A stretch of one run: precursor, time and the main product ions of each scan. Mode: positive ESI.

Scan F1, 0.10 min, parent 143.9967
62.995 11
78.997 33
83.930 15
84.938 17
84.960 999
97.007 128
102.948 29
102.970 146
120.024 284
120.981 31
121.966 91
122.019 443
125.964 22
126.957 13

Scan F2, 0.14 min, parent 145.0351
60.987 20
61.013 14
84.960 274
85.963 15
97.008 77
102.970 61
104.009 17
118.941 16
121.966 152
122.019 999
126.956 17

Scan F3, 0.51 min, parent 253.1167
55.055 70
70.065 66
72.081 89
84.081 81
137.046 64
138.019 82
152.070 100
153.066 98
153.102 112
165.100 137
207.078 69
209.943 67
234.043 58
253.117 999

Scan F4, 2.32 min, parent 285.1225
101.060 109
226.800 55
267.113 68
285.122 999

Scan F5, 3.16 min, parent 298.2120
73.021 52
84.056 113
156.113 385
189.827 60
298.212 999

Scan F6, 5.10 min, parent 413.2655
373.235 102
413.266 999

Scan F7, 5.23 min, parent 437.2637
81.070 77
95.086 105
110.986 62
124.840 65
145.101 120
147.117 78
157.831 59
159.118 128
171.116 79
173.133 136
185.133 85
187.147 124
201.162 80
233.154 95
385.356 72
437.259 999

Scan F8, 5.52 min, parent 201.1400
102.902 36
107.085 43
108.962 32
130.040 34
145.101 36
172.100 28
189.095 29
201.139 999

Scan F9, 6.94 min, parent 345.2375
60.045 39
81.070 43
84.961 35
113.029 38
133.911 38
135.093 42
159.811 44
173.913 47
191.074 39
326.304 81
345.237 999

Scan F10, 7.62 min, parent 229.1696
90.059 30
229.170 999

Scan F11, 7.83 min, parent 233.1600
148.112 741
173.052 437
174.127 999
190.159 663

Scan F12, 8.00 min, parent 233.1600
148.112 246
174.128 999

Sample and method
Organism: Rattus
MS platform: Q Exactive
Preparation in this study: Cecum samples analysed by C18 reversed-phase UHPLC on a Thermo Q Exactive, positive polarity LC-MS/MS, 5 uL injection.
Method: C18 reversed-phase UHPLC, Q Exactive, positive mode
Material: cecum
Dataset: SEED - Rat Cecum
Repository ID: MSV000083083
